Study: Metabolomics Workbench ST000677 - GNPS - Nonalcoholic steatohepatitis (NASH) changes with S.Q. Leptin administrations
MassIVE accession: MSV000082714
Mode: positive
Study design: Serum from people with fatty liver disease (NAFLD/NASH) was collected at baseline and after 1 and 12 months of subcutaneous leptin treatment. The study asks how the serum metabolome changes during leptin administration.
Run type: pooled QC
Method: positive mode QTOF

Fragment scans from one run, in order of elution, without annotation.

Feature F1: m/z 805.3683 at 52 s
437.1924; 100 | 805.3671; 42 | 391.1706; 12

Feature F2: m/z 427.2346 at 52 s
427.2349; 100 | 59.0622; 20 | 410.3210; 4 | 119.0844; 2 | 409.3218; 2 | 391.3298; 2 | 363.3221; 1 | 410.3007; 1 | 133.0840; 1

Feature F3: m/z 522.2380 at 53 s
449.1490; 100 | 393.0855; 34 | 522.2407; 20 | 505.2195; 14 | 337.0240; 9

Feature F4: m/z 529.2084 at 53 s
473.1458; 100 | 529.2078; 53 | 409.1759; 16

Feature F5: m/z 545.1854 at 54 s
545.1807; 100 | 489.1203; 97 | 425.1531; 5 | 88.1123; 4

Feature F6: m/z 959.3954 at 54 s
545.1835; 100 | 959.3911; 43 | 453.1655; 24 | 489.1188; 24

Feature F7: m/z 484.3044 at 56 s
484.3053; 100 | 88.1122; 39 | 431.3514; 18 | 467.3712; 17 | 449.3615; 15 | 403.3563; 11 | 413.3418; 11 | 389.3453; 3

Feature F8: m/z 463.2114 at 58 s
463.2136; 100 | 59.0620; 13 | 381.1090; 6 | 422.1772; 4 | 403.1414; 3 | 445.3357; 3 | 446.1254; 3 | 427.3217; 2 | 342.0090; 2 | 444.9802; 2 | 417.3380; 2 | 399.3192; 2 | 433.1914; 2 | 245.1465; 1 | 301.1433; 1 | 421.1649; 1 | 427.3420; 1 | 380.9531; 1 | 119.0841; 1 | 227.0252; 1 | 403.2126; 1 | 365.1464; 1 | 365.1249; 1 | 446.3329; 1 | 422.2049; 1 | 403.2477; 1 | 120.0845; 1 | 433.1743; 1

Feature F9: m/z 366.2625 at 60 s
88.1131; 100 | 366.2665; 31 | 279.0952; 6

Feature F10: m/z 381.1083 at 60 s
381.1112; 100 | 102.1270; 8 | 321.1303; 3 | 103.1287; 3 | 215.0002; 2 | 260.9607; 2 | 321.1176; 2 | 298.9538; 2 | 322.1276; 1 | 321.1496; 1 | 185.0856; 1 | 272.0764; 1 | 172.9427; 1 | 184.1153; 1 | 321.2345; 1 | 157.1065; 1 | 240.9781; 1 | 239.1268; 1 | 322.2517; 1 | 321.2087; 1 | 133.0655; 1 | 239.1438; 1 | 59.0625; 1 | 207.0251; 1

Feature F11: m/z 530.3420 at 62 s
530.3475; 100 | 474.1510; 19 | 88.1131; 8 | 74.0989; 6 | 495.4022; 4 | 477.3956; 4 | 513.3984; 4 | 459.3803; 2 | 119.0897; 2 | 495.4253; 1 | 473.1393; 1 | 385.2873; 1 | 513.3452; 1 | 279.2263; 1 | 473.1531; 1 | 513.2701; 1 | 513.4261; 1 | 230.2471; 1 | 261.1122; 1 | 410.1800; 1 | 477.3430; 1 | 409.1802; 1

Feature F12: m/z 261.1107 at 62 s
261.1098; 100 | 98.9755; 40 | 133.0642; 24 | 159.0303; 22 | 201.0289; 20 | 99.9799; 13 | 140.0056; 12 | 111.0431; 12 | 158.9989; 11 | 141.0073; 10 | 201.0647; 10 | 219.0500; 10 | 159.9971; 10 | 160.0317; 8 | 83.0499; 6 | 160.0396; 4 | 200.0182; 4 | 147.1229; 4 | 141.0345; 4 | 226.1412; 3 | 55.0561; 3 | 105.0721; 2 | 54.9886; 2 | 190.1680; 2 | 177.0430; 2 | 157.1029; 2 | 69.0457; 2 | 151.0798; 2

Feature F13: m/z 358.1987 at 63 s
341.0935; 100 | 358.2019; 81 | 256.9638; 33 | 313.1482; 24 | 59.0618; 10 | 323.2565; 9 | 149.0197; 8 | 309.2028; 6 | 229.0413; 5 | 309.2341; 5 | 91.0543; 5 | 341.2970; 5 | 285.1069; 4 | 205.0815; 4

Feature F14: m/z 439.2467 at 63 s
119.0853; 100 | 439.2502; 77 | 261.1126; 54 | 133.0662; 8 | 421.3383; 7 | 111.0453; 7 | 386.3085; 5

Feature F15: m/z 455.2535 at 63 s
455.2542; 100 | 59.0628; 31 | 437.3734; 2 | 438.3479; 2 | 263.1290; 2 | 395.1236; 1

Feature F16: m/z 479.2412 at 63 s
479.2376; 100 | 419.1846; 25 | 419.2129; 3 | 461.3635; 2 | 425.3343; 2 | 443.3383; 2 | 399.3006; 1 | 438.2010; 1

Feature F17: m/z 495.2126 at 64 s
495.2144; 100 | 184.0733; 19 | 185.0764; 5 | 477.3176; 2 | 435.1476; 1 | 435.1679; 1 | 477.3385; 1 | 459.3792; 1 | 437.1932; 1 | 435.1878; 1 | 477.3989; 1 | 125.0004; 1

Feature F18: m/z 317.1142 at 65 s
317.1146; 100 | 282.2523; 61 | 300.2612; 37 | 264.2408; 8 | 246.2290; 7 | 256.9641; 6 | 281.2487; 5 | 299.2539; 4 | 81.0682; 3 | 123.1156; 3 | 57.0714; 2

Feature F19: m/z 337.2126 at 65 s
337.2140; 100 | 59.0627; 51 | 133.0654; 11 | 187.1098; 6 | 159.1166; 4 | 319.2236; 3 | 216.9493; 3 | 279.0934; 3

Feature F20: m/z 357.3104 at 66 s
59.0619; 100 | 340.1757; 56 | 284.1096; 38 | 228.0469; 22 | 283.1064; 16 | 129.0688; 12 | 235.1549; 11 | 322.2396; 9 | 256.9624; 9 | 190.1238; 8 | 322.2560; 7 | 304.2595; 7 | 130.0692; 7 | 279.9448; 7 | 89.1175; 7 | 227.0448; 6 | 340.2474; 6 | 340.3386; 6 | 283.1193; 5

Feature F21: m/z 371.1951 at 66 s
371.1948; 100 | 59.0625; 89 | 353.2132; 6 | 268.2661; 5 | 185.1305; 5

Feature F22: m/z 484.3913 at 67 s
484.3885; 100 | 467.3683; 86 | 431.3521; 51 | 449.3644; 43 | 403.3556; 30 | 413.3464; 30 | 327.2008; 20 | 88.1134; 14 | 421.3782; 6 | 133.0852; 6 | 395.3257; 5 | 89.0590; 5 | 389.3381; 4 | 177.1121; 4 | 421.3588; 4 | 291.2314; 4 | 385.3268; 4

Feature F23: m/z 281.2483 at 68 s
151.0277; 100 | 150.0262; 82 | 149.0225; 54 | 281.2466; 36 | 207.0883; 22 | 263.2392; 13 | 245.2293; 11 | 206.0902; 8 | 122.0327; 8 | 135.0807; 8 | 57.0728; 7 | 121.0308; 7 | 123.1159; 5 | 95.0847; 5 | 151.1382; 4

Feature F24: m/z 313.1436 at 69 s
149.0220; 100 | 91.0545; 84 | 313.1418; 43 | 205.0840; 29 | 239.0685; 6

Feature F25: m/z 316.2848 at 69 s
281.2463; 100 | 299.2554; 68 | 263.2350; 21 | 316.2816; 21 | 245.2249; 13 | 253.2490; 6 | 81.0707; 5 | 155.1435; 5 | 95.0860; 4 | 109.1023; 4

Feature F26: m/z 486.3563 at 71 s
433.3665; 100 | 415.3582; 83 | 469.3784; 57 | 88.1127; 54 | 451.3773; 31 | 405.3783; 16 | 391.3533; 16 | 397.3503; 12 | 399.2422; 10 | 469.2623; 10 | 337.1614; 9 | 405.3567; 8 | 469.3129; 8 | 423.3511; 8 | 451.3299; 8 | 387.3295; 8 | 451.3509; 7 | 331.2732; 7 | 173.1343; 7 | 441.2218; 6 | 468.3640; 5 | 189.1684; 5

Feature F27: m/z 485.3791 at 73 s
468.3720; 100 | 432.3566; 52 | 450.3655; 52 | 404.3590; 22 | 414.3429; 20 | 390.3440; 15 | 88.1117; 15 | 422.3703; 10 | 408.3590; 9 | 263.1568; 8 | 187.0798; 7 | 467.3511; 6 | 281.2476; 6 | 59.0628; 5 | 334.2654; 5 | 449.3500; 5 | 449.3937; 5 | 431.3563; 5 | 161.1319; 5 | 392.7446; 5 | 386.3349; 5 | 133.1028; 5 | 97.0629; 4 | 384.2313; 4 | 279.2274; 4

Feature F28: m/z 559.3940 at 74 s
559.3942; 100 | 500.2230; 18 | 499.2185; 3 | 162.9579; 2 | 541.3757; 1 | 59.0625; 1 | 557.6186; 1 | 88.1136; 1 | 524.4185; 1

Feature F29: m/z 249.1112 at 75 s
133.0636; 100 | 249.1104; 41 | 105.0702; 13 | 151.0743; 4

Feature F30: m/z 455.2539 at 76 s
455.2526; 100 | 59.0621; 41 | 401.3490; 12 | 119.0842; 8 | 419.3536; 8 | 391.3714; 4 | 133.0672; 4 | 319.2635; 3 | 395.3586; 3 | 143.0875; 3 | 284.1767; 2 | 395.1589; 2 | 119.0969; 2 | 414.2695; 2 | 373.3568; 2
